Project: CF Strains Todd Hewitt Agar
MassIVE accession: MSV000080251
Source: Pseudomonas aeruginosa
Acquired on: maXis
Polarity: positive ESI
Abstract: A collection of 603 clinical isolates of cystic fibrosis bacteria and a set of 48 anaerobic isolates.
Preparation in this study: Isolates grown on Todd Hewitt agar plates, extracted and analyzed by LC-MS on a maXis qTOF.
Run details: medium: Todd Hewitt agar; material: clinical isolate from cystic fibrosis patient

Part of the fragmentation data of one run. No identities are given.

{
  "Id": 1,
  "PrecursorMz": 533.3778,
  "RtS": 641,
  "mz": [49.933,88.115,157.085,158.971,163.144,183.034,184.878,184.897,220.171,229.150,264.148,276.234,276.932,281.295,282.278,284.305,299.298,300.980,302.824,310.343,318.790,327.819,345.157,357.144,361.232,363.145,378.302,387.154,421.255,441.354,444.446,466.227,530.406,531.306,531.468,533.376],
  "height": [12,20,12,14,17,12,13,15,13,12,12,14,14,23,100,12,14,13,14,11,12,12,11,15,12,15,19,14,12,12,12,14,12,26,25,43]
}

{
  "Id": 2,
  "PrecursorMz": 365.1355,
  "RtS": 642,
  "mz": [107.088,110.102,139.842,149.027,149.136,150.913,162.055,163.000,163.061,166.155,176.064,184.168,184.862,184.887,226.948,251.043,263.120,270.007,277.158,284.292,303.182,307.109,340.770,349.333,363.280,363.314],
  "height": [43,37,42,40,34,31,45,50,33,36,33,43,60,100,35,36,39,39,35,40,46,33,35,31,39,45]
}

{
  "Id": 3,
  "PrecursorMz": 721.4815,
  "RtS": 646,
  "mz": [136.986,145.089,152.082,175.036,209.113,214.147,221.079,239.090,246.144,267.181,268.134,280.157,283.080,285.096,287.094,288.189,295.161,321.134,335.220,341.163,342.154,378.995,537.448,563.368,577.511,579.530,607.407,655.331,659.465,661.462,718.637,718.823,719.385,719.467,719.552,721.484],
  "height": [13,11,11,10,10,14,21,15,10,11,12,11,11,11,11,11,10,12,20,11,11,10,10,12,12,12,13,10,10,12,10,10,14,50,13,100]
}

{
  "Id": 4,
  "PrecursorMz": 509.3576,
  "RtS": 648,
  "mz": [89.060,95.087,107.966,111.047,118.972,124.943,130.156,133.089,144.088,171.066,252.873,256.271,267.097,279.263,283.260,285.105,291.075,309.202,313.123,317.093,343.225,363.340,363.787,368.115,371.163,386.204,397.239,399.245,410.294,422.242,436.403,469.319,470.316,489.663,507.329,509.359],
  "height": [17,12,11,11,12,12,9,20,12,9,10,9,12,10,9,13,8,12,8,12,10,13,8,9,10,8,28,9,10,9,10,17,9,12,22,100]
}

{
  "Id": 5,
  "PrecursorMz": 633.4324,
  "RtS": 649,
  "mz": [74.108,90.975,107.045,162.052,176.068,188.150,211.067,232.086,238.170,242.955,257.156,261.179,289.282,291.233,296.970,297.117,323.310,341.277,358.157,371.074,379.899,409.179,409.225,439.158,476.358,482.250,486.468,521.312,521.387,522.300,586.400,592.414,631.401,631.415,631.497,633.436],
  "height": [15,14,15,12,16,16,11,12,13,12,11,12,12,13,14,12,12,12,12,11,13,20,12,12,11,11,11,37,15,21,11,10,18,21,12,100]
}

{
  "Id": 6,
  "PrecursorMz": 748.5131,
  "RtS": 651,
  "mz": [99.085,117.094,157.120,159.153,177.123,181.192,205.112,206.138,215.142,215.162,216.126,216.924,233.179,235.161,248.860,293.211,371.202,408.257,414.268,420.938,430.281,445.270,453.983,475.331,538.004,576.283,591.350,604.538,611.017,619.543,664.481,727.584,729.253,746.516,746.571,746.609],
  "height": [73,100,61,48,48,69,58,81,89,54,48,61,65,63,59,53,76,51,49,52,45,49,64,67,81,45,45,64,49,76,58,61,62,47,46,73]
}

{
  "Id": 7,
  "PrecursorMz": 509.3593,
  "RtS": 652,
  "mz": [84.045,89.049,151.077,179.012,198.957,228.899,256.264,267.279,285.111,316.811,321.103,321.245,324.200,339.029,381.132,381.338,381.800,394.260,396.695,397.234,397.280,398.235,399.245,402.469,405.982,463.147,469.338,469.378,470.358,477.317,485.333,490.435,496.538,507.289,507.331,509.359],
  "height": [13,13,11,15,9,11,11,10,15,12,11,10,15,11,12,10,12,10,10,39,10,14,18,12,12,10,21,10,13,12,12,10,10,13,23,100]
}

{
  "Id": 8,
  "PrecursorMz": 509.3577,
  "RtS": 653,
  "mz": [82.944,88.076,132.097,184.890,208.122,216.917,237.115,238.150,254.240,256.256,276.998,286.104,286.972,325.821,332.152,333.168,334.806,345.002,355.107,356.194,372.166,376.357,397.232,397.391,398.227,398.299,399.219,437.242,439.160,462.209,465.330,469.339,469.378,506.339,507.329,509.354],
  "height": [9,9,8,10,9,8,8,8,7,14,9,7,10,7,10,7,9,9,9,10,7,7,77,7,17,7,7,7,7,9,8,14,9,9,27,100]
}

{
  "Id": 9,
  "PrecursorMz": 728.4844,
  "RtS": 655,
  "mz": [82.987,99.078,101.099,117.088,145.082,157.118,175.133,203.162,206.133,207.148,215.167,233.172,235.162,251.121,260.144,261.181,264.174,322.211,336.153,354.238,363.240,369.775,450.184,465.132,474.907,499.330,522.337,585.304,663.457,679.425,679.529,680.508,685.433,686.433,725.458,725.992],
  "height": [16,20,20,18,24,15,16,16,19,22,15,25,15,17,22,16,29,18,30,15,15,15,15,17,23,17,15,19,15,17,24,15,100,16,35,18]
}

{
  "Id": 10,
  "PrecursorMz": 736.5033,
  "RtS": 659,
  "mz": [120.972,158.970,178.000,195.100,235.101,239.094,255.162,286.180,293.175,297.103,326.818,355.226,361.189,391.295,469.347,489.895,492.331,501.371,507.344,568.972,622.398,623.508,666.487,673.475,675.478,676.475,679.424,695.451,704.483,712.309,732.311,733.486,733.995,734.509,734.989,736.505],
  "height": [15,13,13,37,11,39,14,16,24,15,12,13,11,15,11,12,16,13,17,11,11,12,12,15,17,12,11,16,11,11,13,71,32,71,18,100]
}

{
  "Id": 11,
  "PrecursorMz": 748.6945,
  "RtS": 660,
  "mz": [157.149,161.021,182.121,195.049,211.109,228.133,229.114,312.113,317.290,340.294,352.874,375.257,423.285,442.383,470.458,506.460,523.341,553.516,554.028,554.523,569.071,577.014,609.160,621.604,645.145,666.673,667.677,688.659,689.663,713.502,725.207,737.028,745.704,745.776,746.662,748.692],
  "height": [4,4,5,4,7,4,5,4,4,4,5,5,4,4,5,4,4,5,4,5,4,4,5,5,5,12,7,33,13,5,5,5,5,5,8,100]
}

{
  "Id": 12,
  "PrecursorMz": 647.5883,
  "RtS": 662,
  "mz": [177.152,193.089,195.108,203.175,211.104,257.197,268.289,279.143,283.987,304.222,311.208,322.231,332.234,333.297,341.271,342.289,367.995,378.309,379.311,389.353,420.366,434.380,434.455,459.458,462.381,490.455,514.853,518.457,535.439,587.594,622.027,632.198,644.530,644.626,645.620,647.588],
  "height": [6,7,8,7,6,6,7,10,7,7,6,10,6,6,6,8,7,14,7,11,7,9,7,7,9,8,9,13,14,7,7,6,11,9,13,100]
}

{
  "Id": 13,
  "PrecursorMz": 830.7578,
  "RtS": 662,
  "mz": [99.097,108.075,117.119,162.940,179.174,204.107,227.250,233.221,234.233,261.222,313.274,319.292,333.221,334.240,341.271,345.002,351.234,352.242,353.279,361.325,447.393,467.371,507.329,519.379,580.567,601.424,613.581,637.573,656.523,714.700,720.681,769.719,771.715,827.721,828.748,830.760],
  "height": [7,10,15,9,7,10,7,6,7,7,6,8,7,8,9,8,8,9,8,7,7,7,9,7,9,8,8,7,7,7,8,11,9,7,10,100]
}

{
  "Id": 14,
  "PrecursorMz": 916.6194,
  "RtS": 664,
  "mz": [244.169,252.878,259.916,271.163,275.122,301.217,309.114,317.956,355.088,369.836,378.198,383.182,405.248,408.829,414.974,417.415,445.293,516.797,546.138,549.511,563.854,650.912,722.983,725.642,742.435,745.485,748.534,795.558,800.523,856.596,909.954,912.628,914.175,914.582,914.766,916.625],
  "height": [16,10,15,12,11,20,11,13,10,13,14,14,11,10,11,12,13,11,10,11,12,10,13,11,12,12,12,10,13,22,12,10,10,27,11,100]
}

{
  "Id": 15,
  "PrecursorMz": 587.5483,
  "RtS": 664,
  "mz": [115.078,132.103,175.132,207.107,215.145,216.926,217.159,226.979,283.272,304.163,327.249,330.194,342.197,355.353,357.147,390.257,402.223,440.410,442.373,457.319,477.201,503.329,519.250,530.309,549.189,554.386,563.367,570.980,575.363,583.391,583.906,584.377,584.497,585.386,585.532,587.551],
  "height": [7,9,8,9,7,7,9,9,7,7,8,7,8,8,7,7,8,8,8,7,7,7,8,7,7,9,7,11,7,9,7,7,8,7,11,100]
}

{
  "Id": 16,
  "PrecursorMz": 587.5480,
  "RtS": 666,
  "mz": [107.086,127.075,156.989,162.025,162.993,174.152,175.134,186.936,191.030,191.107,252.878,255.985,274.083,284.260,295.322,313.044,314.865,330.118,332.978,334.125,344.218,379.207,385.172,399.223,404.971,438.143,443.310,445.179,452.148,475.015,505.908,584.565,584.867,585.334,585.398,587.548],
  "height": [12,12,14,10,11,11,11,10,14,18,10,10,9,13,13,10,10,9,10,12,11,10,13,9,10,10,11,12,14,10,15,11,12,10,13,100]
}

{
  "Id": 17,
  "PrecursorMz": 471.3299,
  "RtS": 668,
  "mz": [107.967,116.051,130.166,132.982,133.103,134.103,149.131,156.994,176.069,184.887,191.041,193.118,200.954,230.982,249.795,252.881,287.028,292.184,301.206,303.162,306.101,330.964,334.256,343.143,355.912,393.137,401.259,426.332,427.310,465.913,468.155,468.981,469.171,469.291,469.393,471.329],
  "height": [16,11,13,9,14,9,11,12,16,10,15,9,21,8,10,9,9,12,9,8,12,12,15,12,9,9,8,8,13,12,9,12,9,12,12,100]
}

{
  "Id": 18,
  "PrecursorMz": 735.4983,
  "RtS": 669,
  "mz": [94.051,99.043,157.120,175.131,175.956,193.088,195.104,211.125,219.063,221.081,239.091,240.093,257.104,260.110,294.935,297.090,299.109,308.150,347.263,393.291,429.311,467.203,479.325,563.363,592.563,629.617,673.457,675.467,695.346,698.484,731.525,732.529,733.439,733.487,733.805,735.500],
  "height": [7,7,8,8,7,7,8,7,7,8,58,12,12,8,8,9,13,9,7,9,11,10,7,10,8,7,7,10,8,7,20,10,8,42,7,100]
}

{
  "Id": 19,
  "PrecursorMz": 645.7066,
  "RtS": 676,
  "mz": [149.108,155.202,177.115,185.137,193.113,195.127,211.130,213.148,229.145,231.157,267.251,279.254,289.310,392.403,423.339,447.459,474.447,475.460,477.475,498.499,506.508,535.502,536.501,537.383,537.515,575.613,587.619,588.617,589.637,603.178,642.636,642.684,643.157,643.651,643.726,645.703],
  "height": [26,18,17,27,30,33,68,80,26,15,16,16,15,17,34,16,17,35,16,16,15,100,27,15,38,16,37,18,40,15,16,17,19,16,20,36]
}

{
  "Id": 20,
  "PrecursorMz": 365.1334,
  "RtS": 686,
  "mz": [110.098,116.058,124.106,149.138,157.002,158.959,161.023,182.896,183.182,184.165,184.184,184.886,184.981,200.206,247.749,264.077,284.291,293.124,304.251,305.150,307.122,309.178,348.170],
  "height": [45,75,52,75,81,51,62,51,75,81,66,100,99,42,42,66,84,69,83,49,36,57,65]
}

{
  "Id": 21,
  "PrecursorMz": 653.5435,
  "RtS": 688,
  "mz": [107.047,121.063,161.059,190.079,191.075,193.170,197.075,212.951,218.116,220.092,222.101,225.076,233.115,236.125,238.104,238.731,240.179,243.943,262.107,264.121,265.123,280.114,283.256,318.698,337.100,372.326,394.234,432.230,433.240,459.031,500.366,536.526,544.357,546.380,553.329,651.426],
  "height": [12,14,14,12,13,16,11,11,19,22,13,19,13,11,15,11,13,11,19,100,17,25,14,12,16,12,13,52,12,11,11,13,40,16,13,15]
}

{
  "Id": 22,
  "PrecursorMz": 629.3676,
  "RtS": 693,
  "mz": [99.078,152.077,158.969,162.999,176.065,198.990,211.101,216.937,226.953,227.999,252.866,260.933,280.083,284.140,285.271,329.235,332.924,342.908,374.242,393.086,397.085,430.414,439.114,453.951,476.403,478.970,525.144,544.021,551.894,553.328,570.329,584.540,598.882,626.416,627.361,629.367],
  "height": [8,12,13,13,10,9,8,10,23,8,14,11,10,12,8,8,8,8,11,10,9,9,8,10,8,9,9,11,11,8,9,9,12,8,10,100]
}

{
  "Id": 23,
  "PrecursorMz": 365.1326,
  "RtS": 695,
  "mz": [158.964,161.018,162.051,184.897,187.103,225.055,226.960,275.185,281.149,284.294,336.882,347.146,363.165],
  "height": [68,46,46,37,24,40,37,58,51,100,31,46,53]
}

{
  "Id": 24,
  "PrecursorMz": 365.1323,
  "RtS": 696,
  "mz": [90.975,95.085,132.985,134.999,158.966,162.046,183.183,184.905,205.124,282.143,301.090,341.977,349.317,349.354,363.198],
  "height": [100,48,40,24,47,43,44,73,49,57,24,61,30,43,69]
}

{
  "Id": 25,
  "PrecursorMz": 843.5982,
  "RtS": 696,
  "mz": [87.045,106.964,117.091,177.215,200.121,214.141,214.179,243.940,311.005,320.987,321.917,371.233,379.223,439.893,442.164,447.296,456.143,505.046,515.874,523.951,534.332,571.958,574.967,622.937,717.203,760.513,783.587,784.570,787.011,795.544,796.901,807.549,831.060,840.597,841.581,843.595],
  "height": [31,15,13,13,18,13,14,13,13,14,11,13,14,12,13,13,15,13,12,14,12,14,12,12,12,12,12,17,14,12,13,18,13,12,16,100]
}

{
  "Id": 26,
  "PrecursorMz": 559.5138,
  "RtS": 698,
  "mz": [107.045,133.084,161.023,166.100,168.071,184.891,184.910,216.920,242.276,242.852,255.167,278.980,301.218,316.180,329.109,337.159,341.217,352.897,362.824,365.126,430.204,431.012,443.265,449.282,450.278,451.291,493.343,507.336,510.956,515.316,516.326,534.636,536.361,557.203,557.436,559.514],
  "height": [14,15,17,18,17,19,21,14,17,14,13,15,13,15,12,15,14,16,13,18,19,15,15,30,13,13,13,13,13,40,36,13,15,13,35,100]
}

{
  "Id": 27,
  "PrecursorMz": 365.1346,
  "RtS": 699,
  "mz": [111.083,119.085,128.060,163.000,163.048,183.182,184.163,209.108,226.945,268.796,269.990,283.160,303.029,349.322,363.272],
  "height": [97,74,82,89,79,79,73,76,89,100,100,68,65,58,73]
}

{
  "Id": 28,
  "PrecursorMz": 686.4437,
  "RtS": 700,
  "mz": [87.046,149.045,163.003,176.063,181.090,183.005,206.152,221.083,225.042,239.092,242.282,281.061,284.048,299.075,311.182,313.198,336.144,341.021,342.950,347.190,355.068,359.025,360.025,361.041,429.089,430.090,431.081,440.426,441.378,481.247,599.456,621.291,678.472,683.436,683.579,686.448],
  "height": [27,56,25,24,26,24,32,30,38,51,24,22,23,23,23,27,23,32,24,23,27,67,40,24,100,46,22,28,24,23,27,26,23,30,24,56]
}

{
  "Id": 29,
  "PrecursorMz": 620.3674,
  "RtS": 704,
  "mz": [109.062,143.017,156.988,255.155,266.140,334.244,369.227,394.315,401.341,409.262,416.090,416.119,423.262,431.163,439.196,444.201,455.327,544.460,561.362,563.087,573.366,574.384,575.853,578.556,617.313,617.416,617.466,618.395,618.455,620.375],
  "height": [16,25,29,29,27,14,27,22,20,34,29,14,22,31,20,25,17,23,22,18,22,26,15,21,34,22,56,25,27,100]
}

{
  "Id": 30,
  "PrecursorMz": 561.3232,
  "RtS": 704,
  "mz": [109.099,139.071,310.306,327.333,330.925,333.193,382.292,439.273,445.994,463.133,473.250,515.316,516.304,518.533,521.784,522.293,524.453,533.588,553.998,558.438,558.894,559.258,559.383,559.490,559.518,561.323],
  "height": [15,12,17,7,8,13,10,6,12,11,14,11,14,11,11,10,6,9,5,10,6,12,64,17,25,100]
}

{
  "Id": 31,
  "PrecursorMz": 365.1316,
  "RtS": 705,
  "mz": [183.098,183.184,252.175,324.316,349.336,363.207],
  "height": [84,72,100,43,78,54]
}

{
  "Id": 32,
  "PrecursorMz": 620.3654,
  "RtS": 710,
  "mz": [195.117,200.953,309.294,318.710,350.218,422.300,489.299,515.298,516.328,530.330,546.381,557.477,557.566,573.362,574.389,577.618,586.436,599.508,616.600,617.457,618.428,618.527,620.357],
  "height": [20,30,34,29,19,44,34,36,26,29,34,22,87,55,23,18,30,22,25,25,22,41,100]
}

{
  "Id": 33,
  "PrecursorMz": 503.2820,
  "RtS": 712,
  "mz": [85.065,106.963,107.966,109.101,128.118,139.924,158.967,162.995,168.069,176.065,184.892,189.051,200.063,216.921,217.082,228.826,262.147,281.014,283.151,311.192,328.378,359.686,372.768,399.231,411.262,436.982,437.198,438.267,440.070,457.281,464.367,499.386,501.333,501.389,501.462,503.282],
  "height": [16,13,12,11,13,13,17,12,11,12,12,17,11,12,10,10,13,13,11,12,15,11,10,12,11,11,11,11,17,26,12,13,18,30,11,100]
}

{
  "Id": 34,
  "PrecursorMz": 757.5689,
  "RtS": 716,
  "mz": [87.044,118.087,186.127,187.989,197.108,233.170,243.110,258.168,261.166,281.057,334.193,349.274,355.056,356.218,371.227,429.101,457.339,496.051,515.439,517.395,561.369,573.355,603.428,604.909,612.329,621.418,645.437,672.385,711.389,723.524,733.994,734.490,755.231,755.433,755.534,757.569],
  "height": [9,10,7,8,16,15,7,12,7,7,8,7,8,8,8,7,9,7,8,10,7,14,7,8,7,7,10,8,10,7,7,9,9,7,12,100]
}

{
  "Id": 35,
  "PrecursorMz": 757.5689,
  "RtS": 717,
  "mz": [87.046,133.103,137.107,145.085,157.120,178.024,191.024,200.953,217.038,226.947,341.020,368.803,371.162,380.255,384.181,388.134,403.251,439.166,477.282,516.393,527.007,533.090,590.088,600.253,601.442,631.404,645.377,645.446,646.448,678.294,704.476,716.360,728.044,754.484,755.662,757.568],
  "height": [15,8,9,8,7,6,7,7,7,6,7,7,7,8,8,7,7,7,8,7,7,9,7,6,7,9,8,9,19,7,7,8,8,7,6,100]
}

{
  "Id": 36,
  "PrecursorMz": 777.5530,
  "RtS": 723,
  "mz": [115.108,117.094,123.058,175.134,177.087,218.935,239.088,243.945,251.154,261.176,267.082,268.087,277.156,285.094,286.103,317.212,341.175,371.232,372.743,391.294,399.060,407.174,446.846,485.943,503.309,545.487,549.482,571.151,626.291,664.420,703.544,741.447,774.066,774.622,775.536,777.552],
  "height": [16,19,20,19,15,16,38,21,15,17,17,16,14,25,19,14,14,16,15,19,16,17,16,15,18,16,18,15,16,14,14,14,15,16,69,100]
}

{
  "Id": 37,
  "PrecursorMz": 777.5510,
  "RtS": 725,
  "mz": [87.044,132.965,170.210,175.152,196.161,200.190,226.956,258.165,265.078,267.086,268.094,283.261,285.096,314.096,317.168,343.182,351.220,361.124,395.244,402.900,408.361,444.993,471.351,562.422,607.398,643.672,663.508,665.506,708.604,717.426,717.519,735.029,739.082,774.025,775.531,777.549],
  "height": [12,10,8,10,9,10,8,9,8,37,12,11,47,12,9,9,10,11,11,8,11,8,9,8,11,11,9,9,11,14,16,9,9,10,43,100]
}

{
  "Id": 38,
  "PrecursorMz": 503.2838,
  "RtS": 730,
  "mz": [90.977,107.084,111.043,135.002,149.012,162.998,173.075,185.891,186.884,193.079,199.127,216.918,217.079,221.119,225.116,226.939,229.007,283.007,290.348,308.198,311.301,341.192,371.167,400.233,403.235,411.262,447.256,457.135,457.274,457.322,458.281,500.417,500.506,501.337,501.462,503.280],
  "height": [10,12,11,10,12,12,9,11,9,9,9,10,10,13,8,10,9,8,8,10,14,9,12,9,9,9,13,12,23,14,10,8,9,19,18,100]
}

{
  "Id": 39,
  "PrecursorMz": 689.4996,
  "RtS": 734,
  "mz": [80.954,130.165,148.939,164.015,177.033,179.129,195.101,211.142,212.068,216.912,226.952,263.162,280.262,283.262,305.207,315.182,318.714,323.137,337.001,357.155,420.910,447.215,465.246,499.352,503.290,533.424,546.456,560.454,577.372,578.374,583.919,598.385,648.351,677.581,686.435,689.498],
  "height": [10,10,9,8,7,8,11,8,9,8,8,8,14,10,10,7,8,9,10,9,8,10,9,8,9,9,8,8,26,11,8,8,9,8,29,100]
}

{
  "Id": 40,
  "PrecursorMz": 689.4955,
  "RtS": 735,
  "mz": [95.087,110.113,120.965,133.983,137.063,145.093,175.961,181.085,228.190,266.121,271.106,307.096,309.249,314.149,327.210,354.125,419.822,438.663,465.239,548.261,549.479,551.496,551.529,555.786,577.374,578.373,601.868,612.669,617.422,655.920,685.427,686.442,686.511,686.944,687.453,689.495],
  "height": [7,6,6,5,5,5,7,7,6,7,6,6,5,6,5,6,6,5,7,7,8,6,5,6,15,11,7,5,5,5,8,13,5,5,12,100]
}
